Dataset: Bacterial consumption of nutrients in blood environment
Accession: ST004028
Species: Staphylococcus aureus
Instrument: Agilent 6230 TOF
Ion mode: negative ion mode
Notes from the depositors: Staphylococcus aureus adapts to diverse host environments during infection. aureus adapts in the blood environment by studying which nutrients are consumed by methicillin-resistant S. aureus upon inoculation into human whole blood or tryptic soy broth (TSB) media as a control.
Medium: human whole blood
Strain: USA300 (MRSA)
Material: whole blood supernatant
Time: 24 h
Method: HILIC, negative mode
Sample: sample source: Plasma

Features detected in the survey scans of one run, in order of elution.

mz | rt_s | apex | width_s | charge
823.553 | 192 | 1.3e4 | 12 | -
317.027 | 192 | 1.2e4 | 9 | -
154.868 | 192 | 9.4e3 | 60 | -
779.053 | 192 | 7.2e3 | 15 | -
272.915 | 193 | 1.7e4 | 23 | -
176.842 | 193 | 1.3e4 | 121 | -
211.964 | 193 | 9.2e3 | 6 | -
566.157 | 193 | 8.0e3 | 15 | -
961.011 | 193 | 6.7e3 | 16 | -
269.129 | 194 | 1.4e4 | 105 | -
149.011 | 194 | 1.3e4 | 46 | -
213.958 | 194 | 9.0e3 | 25 | -
1037.992 | 194 | 8.0e3 | 7 | -
139.011 | 194 | 8.0e3 | 27 | -
161.041 | 194 | 7.6e3 | 93 | -
617.152 | 194 | 7.6e3 | 16 | -
657.859 | 194 | 7.2e3 | 15 | -
542.144 | 194 | 5.9e3 | 9 | -
187.008 | 195 | 1.0e4 | 14 | -
559.877 | 195 | 9.3e3 | 16 | -
581.859 | 195 | 9.0e3 | 16 | -
248.041 | 195 | 8.1e3 | 35 | -
537.896 | 195 | 8.1e3 | 13 | -
247.042 | 195 | 7.4e3 | 13 | -
483.882 | 195 | 7.4e3 | 17 | -
174.001 | 195 | 6.6e3 | 9 | -
125.929 | 195 | 6.0e3 | 87 | -
628.176 | 196 | 1.8e4 | 11 | 1
243.965 | 196 | 1.5e4 | 15 | -
540.142 | 196 | 1.3e4 | 18 | -
461.901 | 196 | 1.1e4 | 15 | -
679.836 | 196 | 8.2e3 | 15 | -
177.038 | 196 | 8.1e3 | 6 | -
328.185 | 196 | 7.8e3 | 43 | -
550.174 | 196 | 7.8e3 | 19 | -
417.938 | 196 | 7.2e3 | 16 | -
824.548 | 196 | 7.0e3 | 10 | -
284.042 | 196 | 6.5e3 | 37 | -
421.879 | 196 | 6.4e3 | 14 | -
254.913 | 197 | 1.1e4 | 17 | -
439.231 | 197 | 1.0e4 | 11 | -
439.919 | 197 | 1.0e4 | 15 | -
223.959 | 197 | 9.7e3 | 8 | -
242.089 | 197 | 7.3e3 | 19 | -
224.036 | 197 | 6.8e3 | 22 | -
445.070 | 197 | 6.1e3 | 12 | -
319.924 | 198 | 1.2e4 | 6 | -
174.953 | 198 | 1.1e4 | 11 | -
214.009 | 198 | 1.0e4 | 26 | -
190.025 | 198 | 9.1e3 | 26 | -
250.057 | 198 | 7.7e3 | 25 | -
436.184 | 198 | 7.7e3 | 14 | -
450.198 | 198 | 7.0e3 | 15 | -
341.942 | 199 | 1.5e4 | 15 | -
212.015 | 199 | 1.4e4 | 11 | -
181.963 | 199 | 1.1e4 | 7 | -
202.093 | 199 | 8.5e3 | 47 | -
363.925 | 199 | 8.1e3 | 14 | -
256.054 | 199 | 7.5e3 | 19 | -
603.841 | 199 | 6.8e3 | 15 | -
126.002 | 199 | 6.5e3 | 15 | -
179.053 | 200 | 1.0e4 | 59 | -
418.082 | 200 | 7.7e3 | 39 | -
165.021 | 201 | 2.4e4 | 81 | -
239.035 | 201 | 9.0e3 | 9 | -
110.979 | 201 | 8.6e3 | 5 | -
264.972 | 201 | 8.2e3 | 21 | -
164.007 | 201 | 7.4e3 | 54 | -
177.042 | 201 | 7.0e3 | 11 | -
302.008 | 201 | 6.2e3 | 9 | -
298.088 | 201 | 6.1e3 | 25 | -
239.039 | 203 | 8.0e3 | 15 | -
316.019 | 203 | 6.1e3 | 22 | -
157.009 | 204 | 1.6e4 | 104 | -
225.020 | 204 | 1.5e4 | 17 | -
116.954 | 204 | 1.1e4 | 104 | -
100.003 | 204 | 1.0e4 | 138 | -
504.208 | 204 | 9.0e3 | 12 | -
283.970 | 204 | 6.4e3 | 22 | -
130.956 | 205 | 2.6e4 | 72 | -
198.000 | 205 | 1.7e4 | 9 | -
238.947 | 205 | 1.2e4 | 9 | -
317.030 | 205 | 1.1e4 | 28 | -
518.226 | 205 | 8.2e3 | 15 | -
72.943 | 205 | 6.0e3 | 50 | -
236.090 | 205 | 6.0e3 | 31 | -
274.906 | 206 | 3.2e4 | 45 | -
230.007 | 206 | 2.4e4 | 19 | -
171.056 | 206 | 2.0e4 | 86 | -
284.966 | 206 | 1.5e4 | 15 | -
290.011 | 206 | 1.3e4 | 15 | -
301.069 | 206 | 1.2e4 | 23 | -
173.044 | 206 | 1.2e4 | 28 | -
175.041 | 206 | 8.9e3 | 16 | -
242.090 | 206 | 8.8e3 | 13 | -
424.169 | 206 | 7.9e3 | 32 | -
268.902 | 206 | 7.1e3 | 19 | -
204.036 | 206 | 6.4e3 | 16 | -
157.977 | 207 | 1.6e4 | 54 | -
147.025 | 207 | 1.3e4 | 28 | -
235.091 | 207 | 1.2e4 | 37 | -
222.043 | 207 | 1.0e4 | 5 | -
111.869 | 207 | 1.0e4 | 20 | -
466.259 | 207 | 6.7e3 | 54 | -
272.919 | 208 | 1.3e4 | 5 | -
174.949 | 208 | 1.2e4 | 9 | -
174.977 | 208 | 9.1e3 | 9 | -
551.364 | 208 | 8.0e3 | 71 | -
224.042 | 208 | 6.7e3 | 21 | -
282.973 | 209 | 2.8e4 | 47 | -
144.032 | 209 | 1.8e4 | 95 | -
195.040 | 209 | 1.2e4 | 13 | -
148.027 | 209 | 6.5e3 | 81 | -
220.957 | 210 | 1.1e4 | 32 | -
168.986 | 210 | 1.1e4 | 12 | -
190.023 | 210 | 6.9e3 | 45 | -
578.380 | 210 | 6.1e3 | 41 | -
107.024 | 210 | 6.0e3 | 96 | -
183.030 | 211 | 1.0e4 | 12 | -
383.141 | 211 | 6.5e3 | 16 | -
452.807 | 211 | 6.0e3 | 41 | -
309.991 | 212 | 1.8e4 | 99 | -
984.995 | 212 | 1.4e4 | 121 | -
154.926 | 213 | 2.6e4 | 87 | -
221.902 | 213 | 8.3e3 | 41 | -
396.144 | 213 | 8.3e3 | 40 | -
299.150 | 213 | 7.9e3 | 52 | -
70.946 | 213 | 7.7e3 | 93 | -
652.794 | 213 | 6.6e3 | 13 | -
297.925 | 213 | 6.1e3 | 6 | -
451.127 | 213 | 5.9e3 | 10 | -
737.454 | 214 | 1.9e4 | 55 | 1
146.031 | 214 | 1.2e4 | 40 | -
362.941 | 215 | 7.6e3 | 28 | -
436.279 | 215 | 6.8e3 | 13 | -
431.127 | 215 | 6.4e3 | 51 | -
279.918 | 215 | 6.1e3 | 27 | -
177.045 | 215 | 6.0e3 | 18 | -
167.019 | 215 | 6.0e3 | 35 | -
763.476 | 216 | 2.1e4 | 42 | -
524.328 | 216 | 1.3e4 | 58 | -
204.981 | 216 | 9.4e3 | 13 | -
377.086 | 216 | 8.0e3 | 18 | -
628.093 | 216 | 7.4e3 | 25 | -
203.964 | 216 | 7.0e3 | 21 | -
788.069 | 216 | 6.3e3 | 24 | -
627.552 | 216 | 6.2e3 | 71 | -
736.457 | 217 | 2.1e4 | 54 | -
173.046 | 217 | 1.2e4 | 11 | -
439.239 | 217 | 1.2e4 | 44 | -
690.094 | 217 | 1.1e4 | 23 | -
267.002 | 217 | 7.0e3 | 8 | -
810.051 | 217 | 6.1e3 | 20 | -
235.958 | 218 | 3.0e4 | 54 | -
668.111 | 218 | 1.1e4 | 20 | -
267.116 | 218 | 9.3e3 | 63 | -
372.120 | 218 | 6.3e3 | 7 | -
599.522 | 219 | 2.0e4 | 65 | -
254.921 | 219 | 1.1e4 | 10 | -
374.880 | 219 | 8.2e3 | 11 | -
277.075 | 219 | 7.3e3 | 12 | -
286.938 | 219 | 6.2e3 | 9 | -
265.038 | 219 | 6.0e3 | 7 | -
480.307 | 220 | 1.5e4 | 14 | -
240.098 | 220 | 1.5e4 | 84 | -
179.054 | 220 | 7.3e3 | 7 | -
578.286 | 220 | 7.0e3 | 15 | -
163.965 | 220 | 6.8e3 | 64 | -
372.124 | 220 | 6.0e3 | 25 | -
383.144 | 220 | 6.0e3 | 6 | -
762.472 | 221 | 3.4e4 | 41 | -
97.967 | 221 | 6.2e3 | 35 | -
397.150 | 221 | 6.0e3 | 31 | -
626.546 | 222 | 1.2e4 | 60 | -
248.039 | 222 | 7.4e3 | 29 | -
92.927 | 223 | 1.5e4 | 85 | -
264.933 | 223 | 1.1e4 | 35 | -
207.011 | 223 | 9.1e3 | 8 | -
243.937 | 223 | 8.1e3 | 27 | -
500.281 | 223 | 7.5e3 | 17 | -
571.496 | 224 | 2.5e4 | 69 | 1
284.969 | 224 | 1.6e4 | 5 | -
240.937 | 224 | 1.5e4 | 79 | -
270.916 | 224 | 1.3e4 | 19 | -
478.293 | 224 | 1.1e4 | 13 | -
317.025 | 224 | 8.0e3 | 18 | -
764.479 | 224 | 6.5e3 | 38 | -
445.135 | 224 | 6.3e3 | 23 | -
1021.657 | 225 | 1.1e4 | 11 | -
334.884 | 225 | 6.1e3 | 7 | -
223.949 | 226 | 2.6e4 | 74 | -
278.901 | 226 | 2.5e4 | 69 | -
336.903 | 226 | 1.8e4 | 11 | -
193.938 | 226 | 8.1e3 | 85 | -
332.865 | 226 | 6.0e3 | 21 | -
303.921 | 227 | 2.8e4 | 78 | -
275.923 | 227 | 1.4e4 | 6 | -
277.905 | 227 | 1.2e4 | 29 | -
232.939 | 227 | 1.0e4 | 26 | -
243.047 | 227 | 8.8e3 | 9 | -
